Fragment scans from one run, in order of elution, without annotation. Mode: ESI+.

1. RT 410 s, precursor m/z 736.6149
#1 184.073 [100]
#2 185.076 [35]
#3 186.077 [15]
#4 734.216 [4]
#5 124.999 [3]

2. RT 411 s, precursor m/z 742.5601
#1 742.562 [100]
#2 601.516 [61]
#3 184.073 [17]
#4 627.535 [2]

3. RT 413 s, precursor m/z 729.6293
#1 711.595 [100]
#2 549.543 [43]
#3 264.269 [24]
#4 265.272 [18]
#5 531.533 [13]
#6 548.539 [8]
#7 567.554 [6]
#8 340.293 [3]
#9 341.295 [3]
#10 533.549 [2]
#11 282.278 [2]
#12 530.529 [2]
#13 588.529 [2]

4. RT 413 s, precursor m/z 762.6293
#1 184.073 [100]
#2 185.076 [55]
#3 186.078 [30]
#4 760.146 [13]
#5 125.000 [7]
#6 86.098 [3]

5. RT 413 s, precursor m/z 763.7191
#1 184.073 [100]
#2 185.076 [47]
#3 186.078 [35]
#4 761.144 [6]
#5 187.080 [5]
#6 124.999 [3]

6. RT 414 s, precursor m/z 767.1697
#1 761.594 [100]
#2 626.526 [91]
#3 184.071 [87]
#4 763.587 [83]
#5 760.618 [50]
#6 760.586 [46]
#7 625.514 [45]
#8 479.330 [40]
#9 185.076 [37]
#10 577.521 [36]
#11 186.077 [21]
#12 505.348 [20]
#13 478.311 [20]
#14 339.304 [17]

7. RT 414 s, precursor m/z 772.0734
#1 760.584 [100]
#2 761.581 [84]
#3 184.073 [41]
#4 723.491 [17]
#5 772.077 [12]
#6 724.501 [12]
#7 599.493 [11]
#8 753.606 [10]
#9 600.501 [7]
#10 630.541 [5]
#11 591.556 [5]
#12 754.614 [4]
#13 762.581 [4]
#14 578.517 [3]

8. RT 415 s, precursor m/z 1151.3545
#1 782.568 [100]
#2 760.582 [91]
#3 1151.358 [35]
#4 761.587 [10]
#5 723.493 [9]
#6 184.073 [8]
#7 783.570 [7]
#8 599.496 [4]
#9 762.599 [2]
#10 783.594 [2]

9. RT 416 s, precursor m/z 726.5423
#1 339.289 [100]
#2 388.260 [89]
#3 585.522 [69]
#4 726.538 [56]
#5 337.274 [37]
#6 462.298 [21]
#7 390.277 [20]
#8 708.532 [10]
#9 290.285 [6]
#10 265.253 [5]
#11 308.295 [5]
#12 724.214 [4]
#13 303.269 [4]
#14 460.283 [3]

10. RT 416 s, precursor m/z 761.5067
#1 184.073 [100]
#2 185.076 [37]
#3 759.146 [17]
#4 125.000 [10]
#5 184.963 [7]
#6 497.342 [4]
#7 86.098 [4]
#8 184.851 [4]
#9 496.339 [3]
#10 578.521 [3]

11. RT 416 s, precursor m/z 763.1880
#1 184.074 [100]
#2 185.077 [31]
#3 186.078 [15]
#4 125.000 [4]
#5 385.274 [2]

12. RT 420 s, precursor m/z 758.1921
#1 184.074 [100]
#2 740.605 [27]
#3 578.550 [9]
#4 560.539 [9]
#5 739.616 [5]
#6 185.077 [4]
#7 264.268 [4]
#8 755.602 [2]
#9 125.000 [2]
#10 577.520 [2]
#11 756.549 [2]

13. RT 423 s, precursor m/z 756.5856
#1 756.585 [100]
#2 738.614 [27]
#3 184.073 [16]
#4 576.564 [10]
#5 603.528 [6]
#6 263.257 [5]
#7 262.253 [4]
#8 615.534 [4]
#9 575.559 [3]
#10 594.577 [3]
#11 558.551 [3]
#12 697.475 [2]
#13 735.569 [2]
#14 734.565 [2]

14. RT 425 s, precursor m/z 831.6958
#1 831.688 [100]
#2 603.530 [41]
#3 744.554 [31]
#4 184.074 [17]
#5 813.678 [2]
#6 467.359 [2]
#7 773.603 [2]
#8 772.572 [2]
#9 604.532 [2]
#10 669.657 [2]
#11 648.566 [1]
#12 810.603 [1]
#13 772.544 [1]

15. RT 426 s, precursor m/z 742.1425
#1 724.612 [100]
#2 562.554 [52]
#3 264.270 [31]
#4 544.555 [22]
#5 550.554 [22]
#6 601.525 [16]
#7 627.536 [15]
#8 532.531 [11]
#9 544.538 [7]
#10 282.276 [6]
#11 278.288 [6]
#12 184.078 [5]
#13 627.584 [5]
#14 724.663 [3]

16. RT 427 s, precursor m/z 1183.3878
#1 1183.388 [100]
#2 1120.694 [43]
#3 1120.360 [39]
#4 786.594 [18]
#5 760.581 [16]
#6 1178.046 [15]
#7 1173.267 [14]
#8 993.648 [12]
#9 1177.709 [11]
#10 937.108 [11]
#11 1050.195 [10]
#12 1123.729 [9]
#13 1087.336 [9]
#14 1124.229 [9]

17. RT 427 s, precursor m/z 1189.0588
#1 1183.388 [100]
#2 1183.722 [98]
#3 1120.697 [39]
#4 1120.363 [33]
#5 1173.259 [15]
#6 1177.712 [11]
#7 1087.672 [10]
#8 1050.193 [9]
#9 289.152 [9]
#10 1178.042 [9]
#11 1173.769 [9]
#12 937.107 [9]
#13 1087.333 [9]
#14 993.653 [9]

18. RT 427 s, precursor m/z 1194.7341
#1 1183.387 [100]
#2 1183.723 [100]
#3 1120.696 [36]
#4 1120.362 [34]
#5 1189.398 [12]
#6 1189.064 [11]
#7 1173.263 [11]
#8 1177.711 [10]
#9 1087.673 [9]
#10 1178.045 [9]
#11 289.151 [9]
#12 1050.194 [8]
#13 1184.056 [8]
#14 1173.764 [8]

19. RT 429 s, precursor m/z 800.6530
#1 724.611 [100]
#2 638.603 [73]
#3 782.654 [72]
#4 620.597 [62]
#5 562.557 [51]
#6 742.623 [46]
#7 741.456 [41]
#8 264.266 [34]
#9 184.073 [32]
#10 790.531 [26]
#11 59.063 [25]
#12 740.475 [19]
#13 339.287 [19]
#14 619.571 [18]

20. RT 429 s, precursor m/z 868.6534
#1 810.598 [100]
#2 868.648 [24]
#3 184.074 [11]
#4 683.596 [8]

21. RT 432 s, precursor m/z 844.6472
#1 786.599 [100]
#2 844.649 [24]
#3 659.595 [16]
#4 184.074 [12]

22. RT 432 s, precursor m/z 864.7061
#1 864.700 [100]
#2 788.636 [15]
#3 806.568 [7]
#4 626.588 [6]
#5 782.565 [5]
#6 184.073 [5]
#7 806.647 [4]
#8 262.051 [4]
#9 777.563 [3]
#10 59.062 [2]
#11 262.252 [1]
#12 644.589 [1]
#13 723.489 [1]
#14 552.537 [1]

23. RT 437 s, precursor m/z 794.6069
#1 794.606 [100]
#2 653.549 [24]
#3 776.639 [17]
#4 184.073 [7]
#5 614.585 [7]
#6 596.581 [2]
#7 262.252 [2]
#8 736.578 [1]
#9 250.252 [1]
#10 632.596 [1]
#11 264.268 [1]
#12 385.276 [1]

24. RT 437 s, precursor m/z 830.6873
#1 830.677 [100]
#2 772.609 [30]
#3 184.072 [12]
#4 770.495 [5]
#5 668.658 [4]
#6 650.637 [3]
#7 185.076 [2]
#8 754.609 [2]
#9 771.589 [2]
#10 59.062 [1]
#11 771.619 [1]
#12 574.558 [1]
#13 632.614 [1]
#14 632.644 [1]

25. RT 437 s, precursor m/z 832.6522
#1 774.599 [100]
#2 832.653 [23]
#3 184.073 [13]
#4 814.653 [5]
#5 652.601 [2]

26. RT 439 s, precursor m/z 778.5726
#1 778.570 [100]
#2 389.305 [79]
#3 637.554 [40]
#4 390.278 [36]
#5 512.313 [6]
#6 386.277 [3]
#7 760.560 [3]
#8 720.592 [3]
#9 387.280 [3]
#10 292.300 [2]
#11 385.274 [2]
#12 464.315 [2]
#13 305.284 [2]

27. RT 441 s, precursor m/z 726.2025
#1 339.287 [100]
#2 585.520 [49]
#3 388.264 [28]
#4 337.275 [18]
#5 460.283 [12]
#6 335.276 [10]
#7 388.251 [6]
#8 585.497 [3]

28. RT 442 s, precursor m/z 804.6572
#1 746.603 [100]
#2 184.073 [15]
#3 417.336 [10]
#4 663.568 [5]
#5 388.260 [4]
#6 415.321 [2]

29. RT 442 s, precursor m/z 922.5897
#1 922.580 [100]
#2 728.554 [74]
#3 195.036 [23]
#4 339.289 [18]
#5 390.277 [14]
#6 587.538 [11]
#7 462.296 [3]

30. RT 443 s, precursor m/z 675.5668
#1 675.566 [100]
#2 59.064 [28]
#3 337.280 [13]

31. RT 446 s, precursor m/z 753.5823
#1 362.277 [100]
#2 361.273 [94]
#3 612.540 [69]
#4 392.291 [62]
#5 393.295 [54]
#6 485.284 [11]
#7 735.553 [7]
#8 484.281 [6]
#9 203.180 [5]
#10 308.304 [5]
#11 294.316 [5]
#12 269.227 [4]
#13 307.301 [4]
#14 611.536 [4]

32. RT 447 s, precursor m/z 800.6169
#1 800.619 [100]
#2 782.637 [45]
#3 620.591 [18]
#4 184.073 [16]
#5 638.605 [11]
#6 602.578 [9]
#7 765.642 [9]
#8 783.653 [8]
#9 619.586 [4]
#10 603.587 [4]
#11 603.532 [3]
#12 601.575 [3]
#13 263.257 [3]
#14 757.513 [3]

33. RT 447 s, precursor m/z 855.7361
#1 797.624 [100]
#2 738.622 [84]
#3 756.630 [49]
#4 576.567 [40]
#5 855.730 [33]
#6 264.268 [12]
#7 184.074 [12]
#8 437.312 [7]
#9 558.560 [6]
#10 796.621 [5]
#11 838.642 [5]
#12 436.311 [4]
#13 756.573 [4]
#14 795.643 [4]

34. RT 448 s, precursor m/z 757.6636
#1 739.627 [100]
#2 577.574 [39]
#3 264.269 [20]
#4 265.272 [15]
#5 559.560 [12]
#6 576.571 [7]
#7 595.584 [6]
#8 282.280 [2]
#9 558.558 [2]

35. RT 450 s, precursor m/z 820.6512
#1 762.598 [100]
#2 184.073 [20]
#3 679.565 [11]
#4 802.647 [4]

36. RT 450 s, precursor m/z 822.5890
#1 681.580 [100]
#2 184.073 [17]
#3 764.603 [12]
#4 788.613 [2]

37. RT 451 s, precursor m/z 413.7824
#1 321.211 [100]
#2 413.786 [19]
#3 323.227 [18]
#4 341.232 [6]
#5 163.015 [5]
#6 339.216 [5]
#7 125.002 [4]
#8 295.188 [3]
#9 86.099 [2]
#10 192.956 [2]

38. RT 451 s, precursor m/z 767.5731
#1 767.571 [100]
#2 390.309 [19]
#3 389.304 [15]
#4 626.558 [11]
#5 378.274 [8]
#6 379.279 [6]
#7 281.303 [2]
#8 280.296 [2]
#9 185.075 [1]
#10 184.072 [1]
#11 513.319 [1]
#12 512.316 [1]
#13 315.268 [1]
#14 749.579 [1]

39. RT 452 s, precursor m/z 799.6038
#1 764.638 [100]
#2 788.612 [96]
#3 781.632 [65]
#4 782.645 [54]
#5 602.581 [32]
#6 619.583 [26]
#7 184.073 [22]
#8 262.252 [20]
#9 601.572 [17]
#10 751.518 [15]
#11 658.572 [11]
#12 627.532 [9]
#13 584.573 [8]
#14 789.616 [6]

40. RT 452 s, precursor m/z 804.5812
#1 746.599 [100]
#2 415.319 [43]
#3 390.276 [23]
#4 663.569 [20]
#5 769.629 [19]
#6 605.542 [16]
#7 184.074 [15]
#8 787.649 [12]
#9 589.570 [7]
#10 717.551 [5]
#11 607.577 [5]
#12 392.290 [4]
#13 769.676 [4]
#14 413.311 [4]

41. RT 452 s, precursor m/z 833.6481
#1 833.646 [100]
#2 774.575 [16]
#3 605.549 [13]
#4 650.581 [11]
#5 746.569 [11]
#6 775.602 [4]
#7 184.073 [3]
#8 788.590 [1]
#9 788.647 [1]

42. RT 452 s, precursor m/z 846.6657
#1 788.611 [100]
#2 846.660 [16]
#3 184.073 [12]
#4 661.610 [11]

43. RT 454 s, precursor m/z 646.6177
#1 628.600 [100]
#2 264.268 [32]
#3 646.612 [25]
#4 610.593 [10]
#5 262.253 [9]
#6 282.280 [6]
#7 252.270 [3]

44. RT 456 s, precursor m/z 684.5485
#1 684.555 [100]
#2 339.289 [74]
#3 667.530 [20]
#4 649.564 [16]
#5 385.272 [14]
#6 311.236 [8]
#7 649.514 [6]
#8 293.225 [6]
#9 341.309 [2]
#10 355.073 [2]
#11 121.101 [2]
#12 201.165 [2]
#13 429.084 [2]
#14 171.118 [2]

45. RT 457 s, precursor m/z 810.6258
#1 792.660 [100]
#2 751.523 [56]
#3 627.531 [39]
#4 630.608 [33]
#5 605.550 [13]
#6 629.604 [11]
#7 612.597 [11]
#8 264.268 [9]
#9 265.272 [8]
#10 146.982 [6]
#11 648.620 [5]
#12 263.256 [5]
#13 628.599 [4]
#14 184.073 [4]

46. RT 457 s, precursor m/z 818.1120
#1 638.606 [100]
#2 800.659 [73]
#3 620.596 [55]
#4 818.116 [53]
#5 760.587 [37]
#6 639.610 [20]
#7 801.662 [18]
#8 184.075 [15]
#9 633.581 [8]
#10 621.610 [5]
#11 605.548 [4]
#12 504.336 [4]
#13 627.533 [4]
#14 282.282 [3]

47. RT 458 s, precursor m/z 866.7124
#1 866.717 [100]
#2 790.650 [20]
#3 628.599 [7]
#4 808.665 [4]
#5 59.063 [2]
#6 610.592 [2]
#7 681.579 [2]
#8 262.050 [2]
#9 264.267 [2]
#10 184.074 [2]
#11 646.613 [1]
#12 863.933 [1]
#13 262.251 [1]
#14 808.589 [1]

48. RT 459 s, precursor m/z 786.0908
#1 184.074 [100]
#2 623.616 [26]
#3 605.605 [24]
#4 767.646 [6]
#5 622.612 [4]
#6 786.089 [4]
#7 760.584 [4]
#8 761.587 [4]
#9 783.573 [4]
#10 782.577 [4]
#11 783.627 [3]
#12 604.600 [3]
#13 124.999 [3]
#14 761.643 [2]

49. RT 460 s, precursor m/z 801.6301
#1 639.611 [100]
#2 621.601 [66]
#3 184.074 [18]
#4 638.609 [16]
#5 620.597 [12]
#6 622.614 [9]
#7 784.664 [9]
#8 783.656 [6]
#9 604.601 [5]
#10 603.590 [5]
#11 185.077 [4]
#12 282.280 [2]

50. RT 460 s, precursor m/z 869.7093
#1 811.666 [100]
#2 184.073 [17]
#3 752.639 [8]
#4 690.638 [7]
#5 684.601 [5]
#6 852.694 [5]
#7 770.646 [5]
#8 590.586 [3]
#9 649.623 [3]

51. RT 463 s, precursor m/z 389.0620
#1 195.037 [100]
#2 116.968 [28]
#3 371.056 [17]
#4 134.979 [4]
#5 152.988 [3]

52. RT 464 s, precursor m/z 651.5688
#1 651.563 [100]
#2 59.063 [35]
#3 337.278 [14]
#4 339.291 [12]
#5 633.613 [7]
#6 593.561 [3]
#7 379.286 [3]
#8 353.262 [3]
#9 601.524 [3]
#10 408.315 [2]
#11 380.278 [2]
#12 309.243 [2]
#13 177.169 [2]
#14 263.248 [2]

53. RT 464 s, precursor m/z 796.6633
#1 778.654 [100]
#2 796.659 [53]
#3 616.599 [46]
#4 264.268 [18]
#5 598.592 [14]
#6 655.563 [7]
#7 634.607 [6]
#8 262.254 [4]
#9 250.253 [3]
#10 184.074 [2]

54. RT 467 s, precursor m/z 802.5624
#1 784.654 [100]
#2 622.602 [29]
#3 604.591 [26]
#4 621.598 [10]
#5 184.073 [10]
#6 603.588 [9]
#7 264.268 [8]
#8 265.271 [8]
#9 605.547 [7]
#10 602.584 [4]
#11 620.596 [4]
#12 592.591 [4]
#13 640.616 [4]
#14 802.554 [3]

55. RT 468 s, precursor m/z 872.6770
#1 814.635 [100]
#2 687.623 [33]
#3 184.073 [20]
#4 628.596 [4]
#5 812.565 [3]

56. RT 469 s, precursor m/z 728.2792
#1 339.288 [100]
#2 390.275 [48]
#3 587.535 [40]
#4 710.551 [7]
#5 462.298 [7]
#6 292.307 [4]
#7 338.220 [4]
#8 265.250 [4]
#9 264.278 [3]
#10 340.305 [3]
#11 247.241 [2]

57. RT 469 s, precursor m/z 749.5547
#1 749.544 [100]
#2 184.075 [20]
#3 728.023 [8]
#4 339.292 [6]
#5 725.477 [6]
#6 443.219 [5]
#7 589.555 [5]
#8 457.199 [5]
#9 185.077 [4]
#10 461.232 [3]
#11 307.299 [3]
#12 598.231 [3]
#13 584.231 [3]
#14 392.293 [2]

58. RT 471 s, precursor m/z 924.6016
#1 924.598 [100]
#2 730.573 [55]
#3 866.658 [26]
#4 195.036 [21]
#5 339.291 [14]
#6 392.292 [11]
#7 589.553 [7]
#8 462.299 [2]
#9 184.074 [2]
#10 116.969 [2]
#11 446.335 [1]

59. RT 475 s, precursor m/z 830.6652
#1 772.617 [100]
#2 830.664 [68]
#3 795.675 [59]
#4 813.689 [42]
#5 184.074 [19]
#6 812.679 [16]
#7 668.644 [12]
#8 633.626 [10]
#9 632.623 [9]
#10 650.629 [9]
#11 731.580 [8]
#12 631.620 [6]
#13 649.628 [5]
#14 265.272 [5]

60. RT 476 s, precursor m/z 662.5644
#1 662.572 [100]
#2 645.545 [87]
#3 627.533 [70]
#4 339.290 [35]
#5 313.273 [30]
#6 389.304 [29]
#7 363.292 [25]
#8 315.268 [13]
#9 337.277 [11]
#10 644.594 [8]
#11 289.251 [7]
#12 365.307 [5]
#13 271.245 [4]
#14 365.327 [4]

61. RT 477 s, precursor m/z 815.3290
#1 184.074 [100]
#2 185.077 [26]
#3 186.078 [7]
#4 797.676 [5]
#5 125.000 [4]
#6 796.676 [4]

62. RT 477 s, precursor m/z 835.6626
#1 835.662 [100]
#2 776.590 [23]
#3 652.597 [13]
#4 832.975 [1]

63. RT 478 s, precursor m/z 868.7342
#1 868.727 [100]
#2 792.668 [46]
#3 630.615 [21]
#4 810.678 [13]
#5 59.063 [6]
#6 264.269 [6]
#7 612.604 [5]
#8 648.625 [3]
#9 865.945 [2]
#10 184.073 [1]

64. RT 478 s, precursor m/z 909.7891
#1 792.668 [100]
#2 810.678 [52]
#3 909.783 [50]
#4 630.617 [42]
#5 264.268 [12]
#6 612.604 [11]
#7 648.626 [6]
#8 491.359 [4]
#9 849.630 [4]
#10 490.355 [4]

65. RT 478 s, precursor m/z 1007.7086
#1 813.679 [100]
#2 1007.707 [19]
#3 184.074 [13]

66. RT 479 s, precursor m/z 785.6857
#1 767.657 [100]
#2 605.606 [47]
#3 264.270 [20]
#4 587.595 [16]
#5 265.273 [13]
#6 604.602 [8]
#7 623.615 [7]
#8 589.612 [3]
#9 586.590 [3]
#10 575.592 [3]
#11 282.281 [2]
#12 252.268 [2]

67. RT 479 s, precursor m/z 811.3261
#1 793.672 [100]
#2 631.621 [53]
#3 792.670 [32]
#4 630.618 [26]
#5 264.269 [25]
#6 613.611 [19]
#7 265.273 [12]
#8 612.608 [9]
#9 649.633 [8]
#10 282.280 [4]
#11 615.625 [4]
#12 601.611 [3]
#13 648.627 [3]
#14 252.269 [3]

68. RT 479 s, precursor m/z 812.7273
#1 794.675 [100]
#2 632.625 [39]
#3 631.621 [14]
#4 614.614 [13]
#5 264.269 [13]
#6 265.273 [13]
#7 650.634 [7]
#8 630.617 [6]
#9 266.276 [4]
#10 613.611 [4]
#11 793.672 [3]
#12 792.667 [2]
#13 184.073 [2]
#14 612.607 [2]

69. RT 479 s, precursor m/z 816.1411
#1 184.074 [100]
#2 185.077 [26]
#3 797.673 [18]
#4 186.079 [10]
#5 635.617 [5]
#6 617.605 [5]
#7 125.000 [4]
#8 264.269 [3]
#9 798.674 [3]

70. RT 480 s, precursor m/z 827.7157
#1 792.671 [100]
#2 810.681 [60]
#3 809.670 [49]
#4 630.619 [38]
#5 647.617 [19]
#6 629.607 [16]
#7 264.269 [13]
#8 612.607 [12]
#9 648.629 [7]
#10 184.074 [5]
#11 262.254 [5]
#12 646.612 [3]
#13 263.257 [3]
#14 628.604 [3]

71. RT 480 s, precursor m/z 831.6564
#1 796.666 [100]
#2 814.676 [58]
#3 831.662 [53]
#4 773.622 [34]
#5 634.614 [33]
#6 616.602 [26]
#7 264.270 [9]
#8 184.074 [5]
#9 604.606 [4]
#10 652.622 [4]
#11 669.651 [3]
#12 618.618 [3]
#13 651.643 [3]

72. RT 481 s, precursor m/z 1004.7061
#1 1004.708 [100]
#2 792.671 [38]
#3 195.036 [29]
#4 810.684 [22]
#5 630.619 [15]
#6 810.615 [7]
#7 612.602 [4]
#8 264.270 [3]
#9 648.627 [2]
#10 810.576 [2]
#11 116.967 [2]
#12 1001.511 [2]
#13 751.536 [1]
#14 600.605 [1]

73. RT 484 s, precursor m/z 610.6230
#1 610.620 [100]
#2 59.062 [20]
#3 575.499 [12]
#4 355.072 [7]
#5 575.521 [6]
#6 337.293 [5]
#7 284.300 [4]
#8 266.995 [4]
#9 59.074 [3]
#10 311.255 [3]
#11 337.254 [2]
#12 552.574 [2]
#13 179.182 [2]

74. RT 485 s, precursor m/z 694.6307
#1 694.627 [100]
#2 579.532 [54]
#3 100.112 [34]
#4 577.566 [6]
#5 59.063 [6]
#6 634.477 [4]
#7 296.195 [4]
#8 579.577 [3]
#9 676.647 [3]
#10 83.086 [2]
#11 321.220 [2]
#12 295.195 [2]
#13 692.362 [2]
#14 181.112 [1]

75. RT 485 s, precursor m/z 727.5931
#1 727.591 [100]
#2 59.064 [11]
#3 339.289 [9]
#4 340.300 [6]
#5 388.253 [4]
#6 667.486 [3]
#7 454.345 [3]
#8 586.511 [1]
#9 285.257 [1]

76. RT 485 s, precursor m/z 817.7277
#1 184.073 [100]
#2 185.076 [33]
#3 186.078 [8]
#4 815.044 [8]
#5 125.000 [4]
#6 799.685 [2]

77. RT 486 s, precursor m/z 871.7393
#1 813.680 [100]
#2 871.747 [72]
#3 184.073 [18]
#4 651.642 [8]
#5 692.652 [3]
#6 633.634 [3]
#7 854.702 [3]

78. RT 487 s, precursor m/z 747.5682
#1 606.552 [100]
#2 184.073 [81]
#3 185.076 [17]
#4 340.292 [9]
#5 605.556 [8]
#6 341.294 [7]
#7 407.306 [7]
#8 347.187 [4]
#9 339.295 [4]
#10 608.929 [3]
#11 406.313 [3]
#12 353.320 [3]
#13 103.086 [2]
#14 100.114 [2]

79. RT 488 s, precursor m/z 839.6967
#1 839.688 [100]
#2 184.073 [23]
#3 195.036 [17]
#4 780.565 [9]
#5 656.561 [5]
#6 821.695 [1]
#7 634.580 [1]
#8 116.967 [1]
#9 836.989 [1]
#10 146.981 [1]
#11 659.650 [1]
#12 779.609 [1]
#13 677.661 [1]
#14 655.558 [1]

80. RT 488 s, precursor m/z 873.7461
#1 815.697 [100]
#2 184.073 [18]
#3 688.628 [9]

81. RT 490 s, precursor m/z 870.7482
#1 870.737 [100]
#2 650.644 [10]
#3 685.608 [10]
#4 812.688 [6]
#5 184.072 [6]
#6 632.632 [4]
#7 850.671 [3]
#8 794.674 [3]
#9 59.063 [2]
#10 810.642 [2]
#11 812.609 [1]
#12 807.688 [1]
#13 185.075 [1]
#14 812.725 [1]

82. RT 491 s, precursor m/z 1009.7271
#1 815.695 [100]
#2 1009.718 [24]
#3 184.072 [12]
#4 814.689 [3]

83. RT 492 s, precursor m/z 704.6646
#1 59.063 [100]
#2 704.657 [84]
#3 60.063 [6]
#4 184.074 [5]
#5 702.346 [4]
#6 628.611 [3]
#7 265.249 [2]
#8 667.529 [2]
#9 563.533 [2]

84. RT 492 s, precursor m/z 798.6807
#1 780.665 [100]
#2 618.615 [65]
#3 798.676 [26]
#4 264.268 [24]
#5 600.604 [23]
#6 636.626 [10]
#7 602.620 [4]
#8 282.279 [4]
#9 588.604 [4]
#10 252.268 [3]

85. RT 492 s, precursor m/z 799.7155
#1 781.669 [100]
#2 619.618 [48]
#3 264.269 [17]
#4 601.608 [15]
#5 265.272 [11]
#6 618.615 [9]
#7 637.630 [7]
#8 603.624 [3]
#9 600.605 [3]
#10 589.609 [2]
#11 282.280 [2]

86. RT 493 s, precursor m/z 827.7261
#1 184.073 [100]
#2 686.614 [59]
#3 809.688 [15]
#4 816.644 [8]
#5 792.666 [8]
#6 810.678 [7]
#7 685.610 [4]
#8 647.642 [3]
#9 630.616 [3]
#10 817.643 [3]
#11 825.042 [2]

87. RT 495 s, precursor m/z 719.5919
#1 719.588 [100]
#2 578.521 [15]
#3 59.062 [14]
#4 319.196 [5]
#5 604.536 [4]
#6 659.492 [3]
#7 184.072 [2]
#8 602.578 [1]
#9 659.518 [1]
#10 717.338 [1]
#11 577.503 [1]
#12 702.502 [1]
#13 684.591 [1]
#14 321.217 [1]

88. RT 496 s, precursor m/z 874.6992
#1 816.645 [100]
#2 874.690 [25]
#3 689.642 [20]
#4 184.073 [11]

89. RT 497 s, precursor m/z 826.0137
#1 807.687 [100]
#2 645.633 [37]
#3 627.620 [14]
#4 262.252 [11]
#5 263.255 [7]
#6 644.630 [6]
#7 663.645 [5]
#8 816.640 [3]
#9 264.266 [3]
#10 184.072 [2]
#11 276.268 [2]
#12 629.633 [2]

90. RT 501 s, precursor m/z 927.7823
#1 869.678 [100]
#2 810.677 [12]
#3 184.073 [7]
#4 868.674 [6]
#5 648.625 [4]
#6 630.617 [3]
#7 828.685 [2]

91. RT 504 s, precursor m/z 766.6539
#1 766.651 [100]
#2 493.387 [48]
#3 467.370 [38]
#4 577.517 [35]
#5 313.272 [4]
#6 339.289 [4]
#7 579.544 [3]
#8 625.524 [2]
#9 507.392 [2]
#10 265.248 [2]
#11 625.509 [2]
#12 239.236 [1]
#13 341.299 [1]
#14 575.483 [1]

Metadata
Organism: Mus musculus
Method: QTOF positive mode
Time: 36 weeks of age
Material: sciatic nerve
Genotype: wild type
Strain: BL6 (C57BL/6J)
Treatment: high-fat diet (54% kcal lard)
Data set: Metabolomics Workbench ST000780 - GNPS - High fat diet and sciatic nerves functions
